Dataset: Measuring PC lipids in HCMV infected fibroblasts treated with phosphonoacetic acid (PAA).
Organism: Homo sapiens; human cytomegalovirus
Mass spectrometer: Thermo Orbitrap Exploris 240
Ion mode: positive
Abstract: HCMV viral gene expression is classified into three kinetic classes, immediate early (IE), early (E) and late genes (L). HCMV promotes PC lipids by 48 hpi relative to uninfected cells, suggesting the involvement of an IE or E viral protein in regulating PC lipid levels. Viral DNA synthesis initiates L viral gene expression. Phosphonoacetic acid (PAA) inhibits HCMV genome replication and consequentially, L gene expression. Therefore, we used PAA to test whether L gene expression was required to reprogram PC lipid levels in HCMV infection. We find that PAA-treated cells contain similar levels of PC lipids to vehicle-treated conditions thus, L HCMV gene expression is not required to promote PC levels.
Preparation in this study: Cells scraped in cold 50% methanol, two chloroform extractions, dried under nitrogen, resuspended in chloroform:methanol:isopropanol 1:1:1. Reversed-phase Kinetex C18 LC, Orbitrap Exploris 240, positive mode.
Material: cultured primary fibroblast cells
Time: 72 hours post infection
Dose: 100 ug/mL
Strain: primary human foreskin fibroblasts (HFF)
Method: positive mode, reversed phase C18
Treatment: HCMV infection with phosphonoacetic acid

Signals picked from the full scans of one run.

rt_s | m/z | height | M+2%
196 | 576.4103 | 1.8e5 | -
196 | 399.2507 | 1.2e5 | -
197 | 664.1970 | 8.8e4 | -
203 | 468.3083 | 1.7e5 | -
203 | 532.3843 | 1.6e5 | -
203 | 488.3581 | 1.1e5 | -
203 | 650.1812 | 8.7e4 | -
208 | 225.0429 | 9.2e4 | -
208 | 300.2897 | 7.4e4 | -
218 | 217.0194 | 6.9e4 | -
237 | 237.0793 | 8.1e4 | -
238 | 441.3339 | 1.2e5 | -
239 | 494.3240 | 6.5e5 | -
241 | 389.1115 | 2.9e5 | -
243 | 417.1427 | 1.4e5 | -
243 | 466.1954 | 1.2e5 | -
245 | 302.3053 | 6.2e4 | -
249 | 495.3275 | 2.0e5 | -
252 | 548.2747 | 8.2e4 | -
253 | 527.2961 | 1.6e5 | -
253 | 361.2737 | 1.2e5 | -
253 | 504.2988 | 9.4e4 | -
254 | 546.2567 | 1.5e5 | -
254 | 525.2781 | 9.9e4 | -
254 | 568.3394 | 9.4e4 | -
255 | 544.3396 | 4.0e5 | -
255 | 656.2983 | 8.6e4 | -
256 | 521.3429 | 7.8e4 | -
257 | 642.2822 | 8.3e4 | -
258 | 572.2039 | 2.5e5 | -
258 | 545.3430 | 1.6e5 | -
258 | 524.2981 | 1.1e5 | -
258 | 643.2836 | 6.9e4 | -
258 | 692.2282 | 6.9e4 | -
258 | 537.3450 | 6.3e4 | -
259 | 526.2927 | 4.4e5 | -
259 | 524.2746 | 3.1e5 | -
259 | 520.3398 | 2.6e5 | -
259 | 760.5850 | 2.1e5 | -
259 | 732.5519 | 1.1e5 | -
